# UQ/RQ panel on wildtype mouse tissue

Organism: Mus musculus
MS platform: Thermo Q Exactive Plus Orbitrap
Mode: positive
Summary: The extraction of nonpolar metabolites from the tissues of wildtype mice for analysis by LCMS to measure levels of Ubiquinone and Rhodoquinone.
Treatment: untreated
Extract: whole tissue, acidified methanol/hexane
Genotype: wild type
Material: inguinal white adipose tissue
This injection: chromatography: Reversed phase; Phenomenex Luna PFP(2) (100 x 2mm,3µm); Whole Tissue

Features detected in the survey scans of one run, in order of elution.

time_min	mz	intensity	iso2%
6.18	698.4	1.4e4	-
6.18	811.7	1.2e4	-
6.18	742.6	9.2e3	-
6.19	654.6	2.5e4	-
6.19	694.6	2.0e4	-
6.19	626.6	1.9e4	-
6.19	656.5	1.8e4	-
6.19	833.6	1.5e4	-
6.19	697.4	1.3e4	-
6.19	815.6	1.2e4	-
6.20	950.8	4.2e4	-
6.20	686.4	2.9e4	-
6.20	743.5	1.4e4	-
6.20	848.8	1.1e4	-
6.20	728.6	9.0e3	-
6.21	843.7	2.2e4	-
6.21	639.6	2.0e4	-
6.21	922.2	1.2e4	-
6.22	602.5	2.1e4	-
6.22	649.5	1.3e4	-
6.22	700.5	1.1e4	-
6.22	618.6	9.8e3	-
6.23	641.6	4.1e4	-
6.23	646.5	2.2e4	-
6.24	638.6	4.7e4	-
6.24	857.7	3.3e4	-
6.24	611.6	2.2e4	-
6.24	694.6	1.6e4	-
6.24	682.7	1.3e4	-
6.26	743.5	1.6e4	-
6.26	689.5	1.5e4	-
6.27	676.4	3.3e4	-
6.27	730.6	1.9e4	-
6.27	815.6	1.5e4	-
6.27	820.7	1.4e4	-
6.27	910.2	1.3e4	-
6.27	918.2	1.1e4	-
6.28	848.8	3.1e4	-
6.28	649.4	3.0e4	-
6.28	898.2	1.5e4	-
6.28	897.2	1.4e4	-
6.28	697.6	9.3e3	-
6.29	630.6	3.4e4	-
6.29	938.2	2.8e4	-
6.29	757.6	2.2e4	-
6.29	643.4	2.2e4	-
6.29	771.6	2.2e4	-
6.29	627.5	2.1e4	-
6.29	656.5	2.1e4	-
6.29	987.7	2.0e4	-
6.29	951.2	1.9e4	-
6.29	674.5	1.7e4	-
6.29	977.7	1.4e4	-
6.29	650.9	1.2e4	-
6.29	765.5	1.1e4	-
6.29	727.6	1.1e4	-
6.29	666.8	1.1e4	-
6.30	600.5	4.7e4	-
6.30	659.5	2.7e4	-
6.30	672.5	2.2e4	-
6.30	833.6	1.5e4	-
6.30	905.2	1.5e4	-
6.31	925.2	2.7e4	-
6.31	902.8	1.4e4	-
6.32	696.7	3.1e4	-
6.32	829.7	2.3e4	-
6.33	826.7	4.1e4	-
6.33	607.4	1.0e4	-
6.34	650.4	3.7e4	-
6.34	648.5	2.0e4	-
6.34	624.4	1.8e4	-
6.34	871.2	1.3e4	-
6.34	822.7	1.3e4	-
6.34	626.6	1.2e4	-
6.34	684.3	9.8e3	-
6.36	631.5	3.8e4	-
6.36	766.5	2.4e4	-
6.36	913.2	1.5e4	-
6.36	623.4	1.3e4	-
6.36	617.5	1.2e4	-
6.37	673.5	3.6e4	-
6.37	857.6	3.0e4	-
6.37	675.5	1.9e4	-
6.37	699.5	1.4e4	-
6.37	884.2	1.4e4	-
6.37	622.4	1.2e4	-
6.37	611.4	1.1e4	-
6.38	644.5	3.0e4	-
6.38	697.7	2.9e4	-
6.38	899.2	1.7e4	-
6.39	901.8	3.7e4	-
6.39	912.2	2.2e4	-
6.40	636.6	1.3e4	-
6.41	794.7	1.6e4	-
6.41	805.6	1.5e4	-
6.41	900.2	9.8e3	-
6.42	815.7	4.6e4	-
6.42	857.6	4.1e4	-
6.42	856.8	3.0e4	-
6.42	799.7	2.7e4	-
6.42	859.7	2.7e4	-
6.42	757.6	2.6e4	-
6.42	773.6	2.4e4	-
6.42	611.6	2.0e4	-
6.42	966.7	1.6e4	-
6.42	829.7	1.5e4	-
6.42	772.6	1.5e4	-
6.42	633.6	1.5e4	-
6.42	782.6	1.3e4	-
6.42	626.6	1.1e4	-
6.42	682.8	1.1e4	-
6.42	834.6	1.1e4	-
6.42	780.6	1.1e4	-
6.43	781.6	1.6e4	-
6.43	675.4	1.4e4	-
6.43	687.5	1.1e4	-
6.43	738.5	1.0e4	-
6.44	854.7	2.2e4	-
6.44	875.8	2.1e4	-
6.45	639.6	4.4e4	-
6.45	888.8	2.4e4	-
6.45	968.7	1.4e4	-
6.45	618.6	1.3e4	-
6.46	857.6	4.3e4	-
6.46	615.6	4.2e4	-
6.46	641.6	3.6e4	-
6.46	773.6	3.1e4	-
6.46	859.7	2.9e4	-
6.46	793.6	2.4e4	-
6.46	769.6	2.1e4	-
6.46	771.6	2.1e4	-
6.46	687.4	2.1e4	-
6.46	656.5	2.1e4	-
6.46	743.5	1.6e4	-
6.46	744.6	1.6e4	-
6.46	741.5	1.5e4	-
6.46	765.5	1.1e4	-
6.46	633.6	1.1e4	-
6.46	718.5	1.0e4	-
6.46	608.6	1.0e4	-
6.46	618.5	9.1e3	-
6.47	694.6	2.0e4	-
6.47	699.5	1.1e4	-
6.47	804.6	1.1e4	-
6.49	670.6	2.1e4	-
6.49	766.7	1.6e4	-
6.50	626.6	1.1e4	-
6.50	850.7	1.1e4	-
6.50	617.5	9.3e3	-
6.51	857.6	3.7e4	-
6.51	773.6	2.1e4	-
6.51	888.7	1.8e4	-
6.51	656.5	1.6e4	-
6.51	684.4	1.2e4	-
6.52	972.7	4.5e4	-
6.52	678.5	3.3e4	-
6.52	951.8	2.3e4	-
6.52	624.6	1.7e4	-
6.52	614.8	1.5e4	-
6.52	974.7	1.0e4	-
6.52	637.6	9.9e3	-
6.53	826.7	1.1e4	-
6.53	648.6	9.8e3	-
6.54	900.8	2.6e4	-
6.54	657.5	2.5e4	-
6.54	742.6	8.9e3	-
6.55	926.8	3.4e4	-
6.55	694.6	2.0e4	-
6.55	829.6	1.6e4	-
6.55	625.5	1.4e4	-
6.55	683.6	1.4e4	-
6.55	646.8	1.1e4	-
6.55	651.5	9.3e3	-
6.56	774.6	2.0e4	-
6.56	608.6	1.1e4	-
6.56	997.8	1.0e4	-
6.57	976.7	1.0e4	-
6.58	943.7	4.0e4	-
6.58	657.5	2.7e4	-
6.58	757.6	2.2e4	-
6.58	771.6	2.0e4	-
6.58	682.8	1.0e4	-
6.59	773.6	2.5e4	-
6.59	602.5	1.6e4	-
6.59	960.7	1.6e4	-
6.59	706.5	1.1e4	-
6.59	932.2	8.9e3	-
6.60	851.7	2.5e4	-
6.60	636.6	2.4e4	-
6.60	683.6	1.2e4	-
6.61	652.6	1.4e4	-
6.61	638.4	1.3e4	-
6.61	695.6	1.0e4	-
6.61	850.7	8.8e3	-
6.62	943.7	3.7e4	-
6.62	613.6	3.1e4	-
6.62	639.4	2.6e4	-
6.62	656.5	1.8e4	-
6.62	817.6	1.7e4	-
6.62	771.6	1.6e4	-
6.62	981.8	1.2e4	-
6.62	926.2	8.8e3	-
6.63	834.8	3.5e4	-
6.63	667.6	3.4e4	-
6.63	664.6	3.4e4	-
6.63	628.5	2.4e4	-
6.64	763.5	1.0e4	-
6.65	857.7	4.5e4	-
6.65	683.6	1.4e4	-
6.66	657.5	2.6e4	-
6.66	852.7	2.1e4	-
6.66	829.6	1.7e4	-
6.66	618.6	1.5e4	-
6.66	814.7	1.5e4	-
6.66	626.6	9.3e3	-
6.67	665.6	1.7e4	-
6.67	833.6	1.2e4	-
6.68	682.6	3.0e4	-
6.68	675.5	1.9e4	-
6.69	698.7	2.4e4	-
6.69	629.5	2.2e4	-
6.70	652.6	1.7e4	-
6.70	653.6	1.5e4	-
6.70	815.6	1.2e4	-
6.71	964.7	2.9e4	-
6.71	771.6	1.7e4	-
6.71	834.7	1.2e4	-
6.71	730.7	1.1e4	-
6.71	780.6	1.1e4	-
6.71	700.5	1.1e4	-
6.71	641.6	9.3e3	-
6.71	718.5	9.1e3	-
6.72	853.7	3.7e4	-
6.72	848.8	2.4e4	-
6.72	659.5	1.7e4	-
6.74	698.7	1.9e4	-
6.74	833.6	1.4e4	-
6.75	613.6	2.7e4	-
6.75	773.6	2.4e4	-
6.75	974.7	1.8e4	-
6.75	990.7	1.6e4	-
6.75	818.6	1.2e4	-
6.76	657.5	2.6e4	-
6.76	676.4	2.5e4	-
6.76	766.5	1.9e4	-
6.76	953.3	1.6e4	-
6.76	850.7	1.0e4	-
6.77	928.8	2.6e4	-
6.77	878.7	1.4e4	-
6.77	699.5	1.3e4	-
6.77	690.5	9.4e3	-
6.77	754.5	8.8e3	-
6.78	973.7	3.2e4	-
6.78	659.5	2.2e4	-
6.78	989.7	1.7e4	-
6.78	656.5	1.5e4	-
6.79	771.6	1.7e4	-
6.80	940.3	2.5e4	-
6.80	772.6	1.4e4	-
6.80	979.7	1.1e4	-
6.81	903.8	3.7e4	-
6.81	850.8	2.3e4	-
6.82	606.4	9.5e3	-
6.83	652.4	2.4e4	-
6.83	855.2	1.9e4	-
6.83	858.8	1.5e4	-
6.83	686.5	1.5e4	-
6.83	600.5	1.4e4	-
6.84	667.6	2.8e4	-
6.84	829.6	1.4e4	-
6.84	700.6	1.3e4	-
6.84	907.2	1.1e4	-
6.86	927.2	2.5e4	-
6.86	874.3	1.1e4	-
6.86	886.2	8.7e3	-
6.87	766.5	2.2e4	-
6.88	743.5	1.1e4	-
6.88	703.4	1.1e4	-
6.89	615.6	2.3e4	-
6.89	696.6	2.1e4	-
6.89	854.2	2.0e4	-
6.90	657.5	2.7e4	-
6.90	815.6	1.2e4	-
6.90	626.6	9.1e3	-
6.91	730.6	1.4e4	-
6.92	822.8	3.3e4	-
6.92	853.2	2.4e4	-
6.92	873.7	2.2e4	-
6.92	914.2	1.9e4	-
6.92	833.6	1.4e4	-
6.92	852.7	1.3e4	-
6.93	757.6	2.6e4	-
6.93	773.6	2.4e4	-
6.93	817.6	1.8e4	-
6.93	659.5	1.7e4	-
6.93	656.5	1.6e4	-
6.93	626.7	1.5e4	-
6.93	611.6	1.3e4	-
6.93	614.8	1.2e4	-
6.93	979.7	1.0e4	-
6.93	743.3	8.9e3	-
6.94	850.8	3.1e4	-
6.94	902.8	3.0e4	-
6.94	696.7	2.3e4	-
6.94	815.6	1.2e4	-
6.94	706.5	9.2e3	-
6.95	687.5	1.1e4	-
6.96	901.2	1.2e4	-
6.97	685.5	4.3e4	-
6.98	615.6	3.5e4	-
6.98	857.7	2.8e4	-
6.98	668.6	2.6e4	-
6.98	610.6	2.2e4	-
6.98	771.6	1.6e4	-
6.98	958.7	9.7e3	-
6.98	834.6	8.9e3	-
6.99	877.8	3.1e4	-
6.99	901.8	2.8e4	-
6.99	773.6	2.7e4	-
6.99	696.7	2.3e4	-
6.99	972.7	1.2e4	-
6.99	623.4	9.8e3	-
6.99	754.5	8.7e3	-
7.00	659.5	2.0e4	-
7.00	829.6	1.4e4	-
7.00	815.6	1.4e4	-
7.01	628.5	2.3e4	-
7.01	781.6	1.4e4	-
7.01	989.7	1.3e4	-
7.01	818.6	9.6e3	-
7.02	875.8	4.0e4	-
7.02	610.6	2.1e4	-
7.02	610.2	1.2e4	-
7.03	612.6	4.7e4	-
7.03	857.6	2.8e4	-
7.03	604.6	1.8e4	-
7.04	601.5	3.3e4	-
7.04	657.5	2.5e4	-
7.04	638.6	2.1e4	-
7.04	873.8	1.6e4	-
7.04	771.6	1.2e4	-
7.06	615.6	4.2e4	-
7.06	661.5	1.4e4	-
7.07	626.7	1.8e4	-
7.08	696.7	2.6e4	-
7.08	657.5	2.2e4	-
7.08	646.7	9.2e3	-
7.09	943.7	3.5e4	-
7.09	833.6	1.5e4	-
7.09	602.5	1.3e4	-
7.10	668.6	3.6e4	-
7.10	610.6	2.4e4	-
7.10	878.7	2.4e4	-
7.10	726.5	2.0e4	-
7.10	904.8	1.9e4	-
7.10	829.6	1.8e4	-
7.10	765.5	1.3e4	-
7.10	977.7	1.2e4	-
7.10	699.5	1.1e4	-
7.10	798.6	1.0e4	-
7.12	900.8	2.9e4	-
7.12	638.6	2.3e4	-
7.12	626.7	1.9e4	-
7.12	766.6	1.5e4	-
7.12	771.6	1.4e4	-
7.13	857.7	4.1e4	-
7.13	979.7	1.2e4	-
7.13	714.5	1.0e4	-
7.14	890.8	1.7e4	-
7.15	943.7	4.1e4	-
7.15	853.7	3.2e4	-
7.16	629.5	2.8e4	-
7.16	657.5	2.4e4	-
7.16	856.6	2.3e4	-
7.16	773.6	2.2e4	-
7.16	659.5	1.9e4	-
7.16	672.5	1.7e4	-
7.16	656.5	1.6e4	-
7.16	637.4	1.2e4	-
7.16	824.6	1.1e4	-
7.16	978.7	1.1e4	-
7.17	873.7	1.3e4	-
7.17	928.3	1.0e4	-
7.17	834.6	9.3e3	-
7.18	615.6	4.7e4	-
7.18	862.8	4.0e4	30
7.18	878.7	1.8e4	-
7.18	610.2	1.1e4	-
7.18	699.4	1.0e4	-
7.19	626.7	3.2e4	-
7.19	696.7	2.9e4	-
7.21	613.6	2.0e4	-
7.21	854.7	1.9e4	-
7.21	851.7	1.8e4	-
7.21	817.6	1.7e4	-
7.21	771.6	1.4e4	-
7.22	974.7	1.1e4	-
7.23	657.5	2.5e4	-
7.23	836.8	1.2e4	-
7.23	684.4	1.0e4	-
